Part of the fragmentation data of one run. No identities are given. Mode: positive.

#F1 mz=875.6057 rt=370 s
TRACE (below 5%): 227.2017, 228.2036, 429.3718, 871.6464, 872.6534, 873.6619. DOMINANT (above 50% of base peak): 875.6051.

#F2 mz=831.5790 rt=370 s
TRACE (below 5%): 227.2020, 228.2034, 827.6217, 828.5704, 828.6284. MINOR (5-20%): 829.6326. DOMINANT (above 50% of base peak): 831.5792.

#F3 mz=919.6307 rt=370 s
TRACE (below 5%): 133.0822, 227.2006, 228.2028, 283.2649, 915.6116, 915.6791, 916.6282, 916.7027. MINOR (5-20%): 917.6857. DOMINANT (above 50% of base peak): 919.6322.

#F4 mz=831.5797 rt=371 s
TRACE (below 5%): 227.1996, 228.2050, 827.6197, 828.6252. MINOR (5-20%): 829.6315. DOMINANT (above 50% of base peak): 831.5792.

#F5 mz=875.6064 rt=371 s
TRACE (below 5%): 227.2017, 228.2054, 871.6457, 872.6563. MINOR (5-20%): 873.6600. DOMINANT (above 50% of base peak): 875.6049.

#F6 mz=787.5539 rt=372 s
TRACE (below 5%): 227.1990, 228.2038, 588.5359, 783.5931, 784.5992, 785.5190, 786.0322. MINOR (5-20%): 785.6089. DOMINANT (above 50% of base peak): 787.5530.

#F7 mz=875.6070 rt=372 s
TRACE (below 5%): 227.1982, 228.2034, 284.2675, 411.3714, 429.3739, 871.4752, 871.6514, 872.6440. MINOR (5-20%): 873.6603. DOMINANT (above 50% of base peak): 875.6064.

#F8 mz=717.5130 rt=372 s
TRACE (below 5%): 89.0583, 228.2085, 291.2084, 307.2606, 713.5137, 713.5553, 714.5603. MINOR (5-20%): 227.2014. MAJOR (20-50%): 715.5345. DOMINANT (above 50% of base peak): 717.5126.

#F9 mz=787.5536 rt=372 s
TRACE (below 5%): 227.1997, 228.2036, 588.5369, 783.5937, 784.6014, 785.5321, 785.6090, 786.0328. DOMINANT (above 50% of base peak): 787.5538.

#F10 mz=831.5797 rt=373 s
TRACE (below 5%): 227.1980, 827.6136, 828.6242. MINOR (5-20%): 829.6345. DOMINANT (above 50% of base peak): 831.5804.

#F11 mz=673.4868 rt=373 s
TRACE (below 5%): 149.1292, 205.1955, 377.3267, 423.3662, 426.3806, 669.5009, 670.5344. MINOR (5-20%): 425.3793, 671.5069. DOMINANT (above 50% of base peak): 673.4861.

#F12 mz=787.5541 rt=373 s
TRACE (below 5%): 227.2012, 783.5897, 784.6010, 785.5433, 785.6088, 786.0262. DOMINANT (above 50% of base peak): 787.5533.

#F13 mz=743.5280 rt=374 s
TRACE (below 5%): 227.1995, 739.5685, 740.5688. MINOR (5-20%): 741.5831. DOMINANT (above 50% of base peak): 743.5280.

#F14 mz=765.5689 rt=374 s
MINOR (5-20%): 108.0825, 117.0879, 137.1042, 175.1320, 199.1670, 228.2050, 233.1745, 255.2332, 765.5670. DOMINANT (above 50% of base peak): 227.2003.

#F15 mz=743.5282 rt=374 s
TRACE (below 5%): 739.5720, 740.5803. MINOR (5-20%): 741.5828. DOMINANT (above 50% of base peak): 743.5275.

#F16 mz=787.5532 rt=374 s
TRACE (below 5%): 199.1679, 227.1991, 587.3737, 604.5250, 783.5932, 784.5918, 786.0282. MINOR (5-20%): 785.6082. DOMINANT (above 50% of base peak): 787.5535.

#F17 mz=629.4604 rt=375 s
TRACE (below 5%): 295.2278, 339.2900, 408.3625, 611.4552, 625.4863, 626.4269. MINOR (5-20%): 273.1903, 626.4987. MAJOR (20-50%): 627.4810. DOMINANT (above 50% of base peak): 629.4614.

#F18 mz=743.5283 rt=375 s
TRACE (below 5%): 739.5707, 740.5703, 741.4948. MINOR (5-20%): 741.5823. DOMINANT (above 50% of base peak): 743.5275.

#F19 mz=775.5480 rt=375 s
MAJOR (20-50%): 175.1310. DOMINANT (above 50% of base peak): 117.0881, 186.1230, 215.1435, 233.1735, 244.1664, 273.1878, 772.0227, 773.5414, 775.5518.

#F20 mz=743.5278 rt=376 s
TRACE (below 5%): 199.1685, 227.1977, 739.5684, 740.5219, 740.5714. MINOR (5-20%): 741.5854. DOMINANT (above 50% of base peak): 743.5284.

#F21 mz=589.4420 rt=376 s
MINOR (5-20%): 101.0938, 586.0476, 589.4393. MAJOR (20-50%): 233.1755, 587.4392. DOMINANT (above 50% of base peak): 115.1092, 117.0885, 173.1525, 175.1334, 586.4395.

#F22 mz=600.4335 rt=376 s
MAJOR (20-50%): 81.0263, 117.0876, 185.1336, 231.1960, 243.1783, 598.4648. DOMINANT (above 50% of base peak): 115.1076, 173.1524, 214.1533, 597.4597.

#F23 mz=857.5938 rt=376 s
TRACE (below 5%): 117.0894, 853.6015, 853.6451, 854.5768, 855.6041, 855.6641. MINOR (5-20%): 853.4971, 854.4977, 855.4887. DOMINANT (above 50% of base peak): 857.5956.

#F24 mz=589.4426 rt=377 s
MINOR (5-20%): 99.0776, 174.1559, 291.2156, 586.4263, 589.4475. MAJOR (20-50%): 175.1312, 233.1755. DOMINANT (above 50% of base peak): 115.1096, 117.0881, 173.1528.

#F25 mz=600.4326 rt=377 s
MAJOR (20-50%): 81.0263, 117.0876, 214.1559, 231.1952, 233.1758, 243.1740, 597.4747. DOMINANT (above 50% of base peak): 115.1088, 173.1516, 185.1329.

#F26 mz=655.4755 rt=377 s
TRACE (below 5%): 89.0548, 233.1686, 297.2473, 337.1067, 407.3664, 634.4908, 652.4762, 652.5262. MINOR (5-20%): 653.5284. DOMINANT (above 50% of base peak): 655.4758.

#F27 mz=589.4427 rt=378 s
MINOR (5-20%): 99.0770, 101.0931, 115.0717, 174.1471, 349.2615. MAJOR (20-50%): 233.1745. DOMINANT (above 50% of base peak): 115.1087, 117.0883, 173.1524, 175.1320.

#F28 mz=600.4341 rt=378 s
MAJOR (20-50%): 81.0268, 117.0885, 243.1744, 272.1978, 395.3595. DOMINANT (above 50% of base peak): 115.1086, 173.1525, 185.1350, 214.1544, 231.1966.

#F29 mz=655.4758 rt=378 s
TRACE (below 5%): 293.1770, 411.3556, 454.3834, 651.5193, 652.4831, 652.5273, 652.9516, 653.4315. MINOR (5-20%): 653.5317. DOMINANT (above 50% of base peak): 655.4760.

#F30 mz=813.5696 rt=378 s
TRACE (below 5%): 199.1671, 809.5627, 809.6017, 810.6005, 811.6235, 812.0303. MINOR (5-20%): 809.4691, 810.4713, 811.4716. DOMINANT (above 50% of base peak): 813.5688.

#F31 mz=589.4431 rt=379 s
MINOR (5-20%): 99.0754, 101.0932, 227.1998, 291.2171, 587.4199. MAJOR (20-50%): 173.1519, 233.1756. DOMINANT (above 50% of base peak): 115.1085, 117.0881, 175.1312.

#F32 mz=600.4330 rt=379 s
MAJOR (20-50%): 185.1321, 231.1930, 272.1974, 395.3682, 413.3790. DOMINANT (above 50% of base peak): 81.0268, 115.1085, 117.0883, 173.1538, 214.1559.

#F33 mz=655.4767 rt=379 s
TRACE (below 5%): 279.2359, 411.3747, 481.3888, 577.4490, 635.5112, 651.5248, 652.5219, 653.9393. MINOR (5-20%): 653.5338. DOMINANT (above 50% of base peak): 655.4766.

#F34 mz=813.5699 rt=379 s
TRACE (below 5%): 89.0529, 199.1655, 809.5763, 809.6163, 810.6134, 811.6152. MINOR (5-20%): 809.4672, 810.4684, 811.4702. DOMINANT (above 50% of base peak): 813.5685.

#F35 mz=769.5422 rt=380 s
TRACE (below 5%): 101.0936, 411.3667, 423.3607, 691.4995, 765.4502, 765.5840, 766.4399, 767.4506, 767.5813. DOMINANT (above 50% of base peak): 769.5445.

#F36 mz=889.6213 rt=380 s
TRACE (below 5%): 133.0799, 227.2040, 307.2645, 886.6688, 888.0780. MINOR (5-20%): 885.6200, 885.6674, 887.6090, 887.6650. DOMINANT (above 50% of base peak): 889.6196.

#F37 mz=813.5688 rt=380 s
TRACE (below 5%): 199.1685, 634.5872, 653.5884, 809.5984, 810.4741, 810.5767. MINOR (5-20%): 652.5853, 811.4819, 811.5930. DOMINANT (above 50% of base peak): 813.5706.

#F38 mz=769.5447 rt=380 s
TRACE (below 5%): 199.1719, 225.1817, 411.3629, 765.5958, 766.5471. MINOR (5-20%): 765.4468, 767.4490, 767.5898. MAJOR (20-50%): 766.4449. DOMINANT (above 50% of base peak): 769.5425.

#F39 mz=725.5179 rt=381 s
MINOR (5-20%): 108.0824, 115.0723, 137.1051, 166.1257, 233.1721, 647.4703, 723.5665. MAJOR (20-50%): 117.0886, 175.1322. DOMINANT (above 50% of base peak): 725.5184.

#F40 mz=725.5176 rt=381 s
MINOR (5-20%): 115.0725, 157.1204, 166.1258, 233.1743, 663.4503, 723.5327, 723.5673. MAJOR (20-50%): 117.0880, 175.1312. DOMINANT (above 50% of base peak): 725.5164.

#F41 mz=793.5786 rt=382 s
MAJOR (20-50%): 108.0818, 137.1062, 157.1195, 166.1259, 262.1956, 291.2175. DOMINANT (above 50% of base peak): 117.0877, 175.1313, 204.1526, 233.1749.

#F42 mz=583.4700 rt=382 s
TRACE (below 5%): 311.2498, 425.3739. MINOR (5-20%): 149.1288, 405.3525, 411.3589, 558.0118, 580.4565, 581.4516. MAJOR (20-50%): 424.3634. DOMINANT (above 50% of base peak): 423.3629.

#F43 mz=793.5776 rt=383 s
MAJOR (20-50%): 115.0726, 137.1049, 204.1536, 262.1953, 291.2181. DOMINANT (above 50% of base peak): 108.0822, 117.0881, 166.1264, 175.1321, 233.1743.

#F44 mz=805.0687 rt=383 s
MINOR (5-20%): 117.0875, 175.1326, 186.1236, 233.1737, 244.1651, 273.1860, 302.2100, 389.2549. DOMINANT (above 50% of base peak): 801.5674, 802.5724.

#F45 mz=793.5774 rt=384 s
MAJOR (20-50%): 108.0827, 137.1037, 157.1195, 166.1251, 204.1542, 262.1951, 291.2173. DOMINANT (above 50% of base peak): 117.0874, 175.1315, 233.1745.

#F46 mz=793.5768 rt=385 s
MAJOR (20-50%): 137.1043, 204.1533, 262.1956, 291.2166, 791.4600. DOMINANT (above 50% of base peak): 108.0823, 117.0878, 166.1258, 175.1313, 233.1747.

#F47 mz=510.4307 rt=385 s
TRACE (below 5%): 135.1138, 161.1306, 236.1670, 236.2350, 252.2713, 262.2602, 265.2744. MINOR (5-20%): 264.2689, 490.4672. DOMINANT (above 50% of base peak): 510.4325.

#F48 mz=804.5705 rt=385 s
MINOR (5-20%): 117.0870, 215.1450, 233.1750, 302.2082. MAJOR (20-50%): 175.1317, 186.1233, 244.1663, 273.1864, 802.5681. DOMINANT (above 50% of base peak): 801.5704.

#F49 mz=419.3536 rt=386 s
TRACE (below 5%): 125.0591, 135.1128, 141.0568, 154.0567, 195.1068, 219.1681, 239.1476, 417.3386. DOMINANT (above 50% of base peak): 153.0531, 419.3533.

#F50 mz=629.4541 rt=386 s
MAJOR (20-50%): 81.0274, 117.0878, 175.1307, 231.1946, 243.1765. DOMINANT (above 50% of base peak): 115.1090, 173.1519, 185.1327, 214.1537, 627.4790.

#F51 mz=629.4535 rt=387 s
MAJOR (20-50%): 81.0269, 117.0891, 175.1310, 231.1958, 243.1757. DOMINANT (above 50% of base peak): 115.1087, 173.1524, 185.1332, 214.1550, 627.4807.

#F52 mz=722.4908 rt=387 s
MINOR (5-20%): 117.0881, 175.1311, 552.3310, 608.3962, 665.4583. MAJOR (20-50%): 495.2650, 551.3297, 607.3923, 664.4568. DOMINANT (above 50% of base peak): 663.4553.

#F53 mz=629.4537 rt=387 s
MAJOR (20-50%): 81.0268, 117.0871, 175.1320, 231.1941, 243.1749, 627.4827. DOMINANT (above 50% of base peak): 115.1082, 173.1524, 185.1331, 214.1558.

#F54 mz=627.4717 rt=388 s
MAJOR (20-50%): 233.1768, 243.1774, 625.4216. DOMINANT (above 50% of base peak): 81.0257, 115.1102, 117.0883, 173.1525, 185.1346, 214.1548, 624.0367.

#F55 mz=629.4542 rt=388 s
MAJOR (20-50%): 81.0267, 101.0926, 185.1349, 243.1765, 272.1949. DOMINANT (above 50% of base peak): 115.1082, 117.0882, 173.1518, 214.1552, 627.4803.

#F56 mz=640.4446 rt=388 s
TRACE (below 5%): 199.1638, 231.1953, 283.2584, 423.3695, 637.9609. MINOR (5-20%): 173.1523, 637.5057, 638.4545, 638.4985. DOMINANT (above 50% of base peak): 640.4437.

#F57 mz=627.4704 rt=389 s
MAJOR (20-50%): 117.0896, 185.1352, 243.1744, 625.5030, 625.9247. DOMINANT (above 50% of base peak): 115.1074, 173.1526, 214.1563, 624.0321, 625.4224.

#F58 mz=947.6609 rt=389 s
TRACE (below 5%): 157.1184, 227.2038, 228.2079, 255.2335, 945.1399, 945.5843. MINOR (5-20%): 943.7065, 944.7073, 945.7136. DOMINANT (above 50% of base peak): 947.6621.

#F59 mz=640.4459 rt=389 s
TRACE (below 5%): 89.0563, 424.3616. MINOR (5-20%): 133.0832, 637.4550, 637.4987, 637.5311, 638.4318, 638.4725, 638.5191. DOMINANT (above 50% of base peak): 640.4458.

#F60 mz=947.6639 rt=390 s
TRACE (below 5%): 227.1989, 255.2370, 307.2589, 309.2734, 945.1469, 945.7183, 945.8122. MINOR (5-20%): 943.7020, 944.7089. DOMINANT (above 50% of base peak): 947.6638.

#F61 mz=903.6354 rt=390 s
TRACE (below 5%): 227.1969, 228.2073, 283.2788, 307.2648, 309.2798, 900.5400. MINOR (5-20%): 900.6848, 901.6912. MAJOR (20-50%): 899.6772. DOMINANT (above 50% of base peak): 903.6380.

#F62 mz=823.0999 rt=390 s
MAJOR (20-50%): 115.0729, 166.1256, 819.5645. DOMINANT (above 50% of base peak): 108.0812, 117.0879, 175.1324, 233.1748, 262.1952, 291.2163, 821.5674.

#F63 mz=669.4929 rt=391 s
TRACE (below 5%): 108.0817, 117.0858, 166.1263, 175.1303, 213.1857, 307.2649, 447.2973, 666.5362. MINOR (5-20%): 667.5447. DOMINANT (above 50% of base peak): 669.4907.

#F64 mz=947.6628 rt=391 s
TRACE (below 5%): 227.2007, 228.2038, 255.2319, 256.2313, 307.2613, 944.6497, 945.6934. MINOR (5-20%): 943.7040, 944.7041. DOMINANT (above 50% of base peak): 947.6631.

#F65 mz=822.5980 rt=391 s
MAJOR (20-50%): 99.0763, 108.0817, 115.0721, 137.1048, 262.1952, 291.2161. DOMINANT (above 50% of base peak): 117.0889, 175.1321, 204.1527, 233.1745.

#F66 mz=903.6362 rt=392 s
TRACE (below 5%): 175.1306, 199.1684, 227.2013, 228.2046, 255.2304, 307.2677. MINOR (5-20%): 899.6751, 900.6820, 901.6910. DOMINANT (above 50% of base peak): 903.6373.

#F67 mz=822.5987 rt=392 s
MAJOR (20-50%): 99.0778, 108.0827, 115.0721, 137.1046, 204.1545, 262.1945, 291.2179. DOMINANT (above 50% of base peak): 117.0880, 175.1322, 233.1744.

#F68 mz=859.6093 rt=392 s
TRACE (below 5%): 227.1996, 251.1842, 256.2350, 308.2684, 309.2791. MINOR (5-20%): 307.2631, 856.6545, 857.6633. MAJOR (20-50%): 855.6519. DOMINANT (above 50% of base peak): 859.6104.

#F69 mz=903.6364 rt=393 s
TRACE (below 5%): 227.1991, 255.2358, 309.2831, 675.4299, 901.6894. MINOR (5-20%): 899.6759, 900.6861. DOMINANT (above 50% of base peak): 903.6362.

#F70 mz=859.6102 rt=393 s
TRACE (below 5%): 227.2018, 228.2017, 255.2314, 307.2653, 855.5806, 857.5820. MINOR (5-20%): 855.6518, 856.6536, 857.6572. DOMINANT (above 50% of base peak): 859.6107.

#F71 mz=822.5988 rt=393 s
MAJOR (20-50%): 99.0769, 115.0727, 166.1263, 204.1532, 262.1963. DOMINANT (above 50% of base peak): 108.0826, 117.0882, 175.1313, 233.1746, 291.2176.

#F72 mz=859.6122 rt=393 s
TRACE (below 5%): 117.0855, 175.1327, 307.2674, 309.2808, 856.5882, 857.6605. MINOR (5-20%): 227.2002, 855.6526, 856.6530. DOMINANT (above 50% of base peak): 859.6116.

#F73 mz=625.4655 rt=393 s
TRACE (below 5%): 558.0172. MINOR (5-20%): 540.0056. MAJOR (20-50%): 623.0319, 625.4666. DOMINANT (above 50% of base peak): 622.0294.

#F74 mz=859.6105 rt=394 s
TRACE (below 5%): 227.1999, 228.2011, 244.1710, 255.2324, 256.2383, 309.2812, 857.6605. MINOR (5-20%): 855.6513, 856.6559. DOMINANT (above 50% of base peak): 859.6115.

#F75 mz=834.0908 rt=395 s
DOMINANT (above 50% of base peak): 117.0873, 175.1309, 186.1241, 215.1458, 227.2006, 244.1649, 255.2313, 273.1853, 679.4592, 831.6159.

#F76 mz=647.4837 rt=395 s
MINOR (5-20%): 99.0761, 101.0940, 118.0935, 174.1557, 176.1340. MAJOR (20-50%): 115.1079, 173.1526, 233.1745. DOMINANT (above 50% of base peak): 117.0874, 175.1320.

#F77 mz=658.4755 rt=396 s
MAJOR (20-50%): 81.0258, 231.1956, 243.1757, 655.5077, 656.5194. DOMINANT (above 50% of base peak): 115.1083, 117.0881, 173.1515, 185.1337, 214.1549.

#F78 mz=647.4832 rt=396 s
MINOR (5-20%): 174.1547, 231.1957, 291.2205, 349.2586, 645.4763. MAJOR (20-50%): 233.1746. DOMINANT (above 50% of base peak): 115.1094, 117.0874, 173.1515, 175.1311.

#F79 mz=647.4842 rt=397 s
MINOR (5-20%): 101.0919, 115.0728, 174.1533, 176.1347, 291.2165. MAJOR (20-50%): 233.1737. DOMINANT (above 50% of base peak): 115.1080, 117.0885, 173.1524, 175.1321.

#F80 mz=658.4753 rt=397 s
MINOR (5-20%): 272.1961, 655.5116. MAJOR (20-50%): 175.1318, 185.1337, 231.1955, 243.1765. DOMINANT (above 50% of base peak): 115.1087, 117.0874, 173.1530, 214.1538.

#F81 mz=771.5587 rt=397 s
TRACE (below 5%): 115.0714, 228.2063, 307.2660, 308.2675, 768.5088. MINOR (5-20%): 227.2012, 767.6027, 768.6036, 769.6099. DOMINANT (above 50% of base peak): 771.5593.

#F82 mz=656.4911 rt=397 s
MAJOR (20-50%): 81.0262, 117.0868, 231.1948, 243.1780, 272.1986, 653.4928. DOMINANT (above 50% of base peak): 115.1088, 173.1524, 185.1319, 214.1546.

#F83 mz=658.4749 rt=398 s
MAJOR (20-50%): 81.0265, 117.0882, 231.1953, 233.1734, 243.1765, 655.5104. DOMINANT (above 50% of base peak): 115.1084, 173.1528, 185.1341, 214.1542.

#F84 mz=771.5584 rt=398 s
TRACE (below 5%): 117.0850, 228.2037, 271.2270, 307.2618, 411.3546. MINOR (5-20%): 767.6001, 768.6030, 769.6096. MAJOR (20-50%): 227.1999. DOMINANT (above 50% of base peak): 771.5585.

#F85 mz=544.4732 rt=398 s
TRACE (below 5%): 233.1193, 296.2577, 314.2676, 353.2894, 408.3476, 524.5082, 542.5126. MINOR (5-20%): 352.2858, 542.4482. DOMINANT (above 50% of base peak): 544.4724.

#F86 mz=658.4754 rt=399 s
MAJOR (20-50%): 117.0876, 231.1950, 243.1764, 656.5133. DOMINANT (above 50% of base peak): 81.0261, 115.1087, 173.1523, 185.1339, 214.1540, 655.5143.

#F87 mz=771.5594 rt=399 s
TRACE (below 5%): 175.1332, 228.2052, 307.2637, 411.3647, 769.5118. MINOR (5-20%): 227.2005, 767.5991, 769.6123. MAJOR (20-50%): 768.6047. DOMINANT (above 50% of base peak): 771.5591.

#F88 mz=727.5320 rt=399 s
TRACE (below 5%): 117.0887, 133.0834, 262.2523, 308.2658. MINOR (5-20%): 227.2010, 307.2650, 723.5685, 724.5798, 725.5806. DOMINANT (above 50% of base peak): 727.5338.

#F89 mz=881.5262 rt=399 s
MINOR (5-20%): 253.2171, 281.2491, 309.2813, 577.4351, 877.5733, 877.6328, 878.5588, 879.5971. MAJOR (20-50%): 227.2008. DOMINANT (above 50% of base peak): 881.5294.

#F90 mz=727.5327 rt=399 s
TRACE (below 5%): 228.2030, 262.2558, 546.5293, 708.5696. MINOR (5-20%): 307.2645, 723.5762, 724.5797, 725.5865. MAJOR (20-50%): 227.2001. DOMINANT (above 50% of base peak): 727.5338.

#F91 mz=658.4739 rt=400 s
MINOR (5-20%): 117.0870, 231.1950. MAJOR (20-50%): 81.0264, 115.1074, 185.1326, 243.1776. DOMINANT (above 50% of base peak): 173.1528, 214.1551, 655.5122, 656.5161.

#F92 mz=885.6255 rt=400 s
TRACE (below 5%): 253.2178, 823.6430, 881.5267, 881.5815, 882.0826, 883.5267. MINOR (5-20%): 227.1997, 882.5281, 883.6764. DOMINANT (above 50% of base peak): 885.6243.

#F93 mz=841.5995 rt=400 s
TRACE (below 5%): 117.0872, 228.2097, 281.2446, 309.2782. MINOR (5-20%): 227.1998, 839.6589. MAJOR (20-50%): 839.5024. DOMINANT (above 50% of base peak): 837.5008, 838.5032, 841.5994.

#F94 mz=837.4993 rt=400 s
TRACE (below 5%): 117.0886, 137.1059, 175.1326, 228.2048, 295.2679, 309.2789, 833.5488. MINOR (5-20%): 227.2018, 834.5452. DOMINANT (above 50% of base peak): 837.5014.

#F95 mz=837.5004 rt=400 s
TRACE (below 5%): 117.0882, 175.1320, 228.2035, 233.1734, 253.2165, 295.2617, 833.5457, 834.5504. MINOR (5-20%): 227.2003. DOMINANT (above 50% of base peak): 837.5002.

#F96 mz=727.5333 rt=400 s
MINOR (5-20%): 228.2038, 262.2538, 307.2647, 546.5262, 708.5812, 723.5748, 725.5823. MAJOR (20-50%): 724.5771. DOMINANT (above 50% of base peak): 227.2004, 727.5342.

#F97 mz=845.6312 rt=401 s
TRACE (below 5%): 115.0728, 175.1336, 224.1728, 227.2006, 233.1738, 323.2606. MAJOR (20-50%): 843.6071. DOMINANT (above 50% of base peak): 841.6021, 842.6018, 845.6302.

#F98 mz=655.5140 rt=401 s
TRACE (below 5%): 243.1676. MINOR (5-20%): 81.0263, 115.1091, 117.0871, 173.1507, 175.1316, 214.1560, 231.1938, 653.5253. DOMINANT (above 50% of base peak): 655.5140.

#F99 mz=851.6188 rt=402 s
MAJOR (20-50%): 99.0777, 101.0916, 115.0713, 137.1050, 291.2152. DOMINANT (above 50% of base peak): 117.0874, 175.1326, 233.1755, 262.1966, 847.6392.

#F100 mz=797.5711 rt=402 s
TRACE (below 5%): 117.0867, 175.1303, 233.1730, 795.5674. MINOR (5-20%): 227.2004, 793.4778, 794.4749, 795.4727, 795.6296. DOMINANT (above 50% of base peak): 797.5748.

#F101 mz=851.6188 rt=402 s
MAJOR (20-50%): 137.1048, 157.1207, 166.1272, 262.1938, 848.6401. DOMINANT (above 50% of base peak): 117.0877, 175.1312, 204.1514, 233.1739, 847.6427.

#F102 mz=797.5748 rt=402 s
TRACE (below 5%): 117.0899, 175.1323, 253.2191, 254.2227. MINOR (5-20%): 227.2012, 795.6290. MAJOR (20-50%): 795.4751. DOMINANT (above 50% of base peak): 793.4726, 794.4747, 797.5765.

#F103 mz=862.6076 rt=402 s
DOMINANT (above 50% of base peak): 175.1314, 186.1224, 215.1444, 233.1754, 244.1653, 273.1854, 302.2056, 331.2298, 447.2887, 858.5877.

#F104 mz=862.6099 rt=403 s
DOMINANT (above 50% of base peak): 117.0882, 157.1181, 175.1323, 186.1237, 215.1435, 233.1732, 244.1651, 273.1847, 302.2093, 505.3381.

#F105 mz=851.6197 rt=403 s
MAJOR (20-50%): 108.0827, 115.0718, 137.1044, 166.1276, 204.1541, 262.1969. DOMINANT (above 50% of base peak): 117.0879, 175.1316, 233.1756, 291.2180.

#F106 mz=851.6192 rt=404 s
MAJOR (20-50%): 101.0924, 108.0826, 166.1266, 204.1544, 262.1977. DOMINANT (above 50% of base peak): 117.0879, 137.1041, 175.1314, 233.1750, 291.2174.

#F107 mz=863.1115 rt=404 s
DOMINANT (above 50% of base peak): 117.0877, 175.1321, 186.1224, 215.1442, 233.1739, 244.1645, 273.1877, 389.2543, 505.3383, 621.4148.

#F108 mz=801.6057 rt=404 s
TRACE (below 5%): 117.0890, 175.1306, 227.1980, 228.2029, 233.1725, 291.2166. MINOR (5-20%): 799.5765. MAJOR (20-50%): 797.5750, 798.5777. DOMINANT (above 50% of base peak): 801.6053.

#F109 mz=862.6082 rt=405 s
DOMINANT (above 50% of base peak): 117.0873, 157.1220, 175.1324, 186.1230, 215.1455, 233.1752, 244.1651, 273.1862, 302.2074, 447.2952.

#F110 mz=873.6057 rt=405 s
TRACE (below 5%): 175.1305, 505.3385, 622.4205, 679.4721, 737.4964, 869.6222, 870.6339, 871.1264. MINOR (5-20%): 871.6373. DOMINANT (above 50% of base peak): 873.6097.

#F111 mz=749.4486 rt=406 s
TRACE (below 5%): 108.0835, 117.0909, 175.1325, 228.2061, 233.1799, 747.5341. MINOR (5-20%): 227.2007, 253.2169, 283.2643. DOMINANT (above 50% of base peak): 749.4471.

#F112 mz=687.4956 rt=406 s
MAJOR (20-50%): 115.1103, 137.1037, 185.1326, 233.1724, 243.1764, 307.2587. DOMINANT (above 50% of base peak): 117.0884, 173.1531, 175.1307, 214.1540.

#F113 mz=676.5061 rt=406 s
MINOR (5-20%): 101.0934, 174.1553, 176.1330, 233.1729, 291.2175, 674.3920. MAJOR (20-50%): 173.1517, 175.1320. DOMINANT (above 50% of base peak): 115.1094, 117.0886.

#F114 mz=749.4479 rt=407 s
TRACE (below 5%): 117.0867, 137.1049, 175.1312, 228.2016, 253.2171, 747.0237, 747.5189. MINOR (5-20%): 283.2608. MAJOR (20-50%): 227.2000. DOMINANT (above 50% of base peak): 749.4475.

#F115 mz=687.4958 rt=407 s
MAJOR (20-50%): 81.0259, 185.1335, 227.1994, 243.1773. DOMINANT (above 50% of base peak): 115.1089, 117.0884, 173.1525, 175.1308, 214.1554, 233.1758.

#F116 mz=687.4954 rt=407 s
MAJOR (20-50%): 81.0264, 175.1320, 185.1334, 227.1990, 231.1962, 233.1727. DOMINANT (above 50% of base peak): 115.1087, 117.0873, 173.1525, 214.1558.

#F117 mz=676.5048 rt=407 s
MINOR (5-20%): 115.0720, 176.1350, 231.1952, 291.2196, 349.2627. MAJOR (20-50%): 233.1740. DOMINANT (above 50% of base peak): 115.1084, 117.0882, 173.1517, 175.1310.

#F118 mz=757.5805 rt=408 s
TRACE (below 5%): 117.0870, 227.2034, 323.2536, 753.6100, 754.5529, 754.6174, 755.0171, 755.5083, 755.5814. DOMINANT (above 50% of base peak): 757.5788.

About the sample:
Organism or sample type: Homo sapiens
Acquired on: maXis
Study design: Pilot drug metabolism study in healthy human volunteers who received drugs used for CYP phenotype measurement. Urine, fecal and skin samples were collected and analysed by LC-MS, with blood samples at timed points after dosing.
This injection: clinical group: healthy; material: skin
Dataset: DrugMetabolism
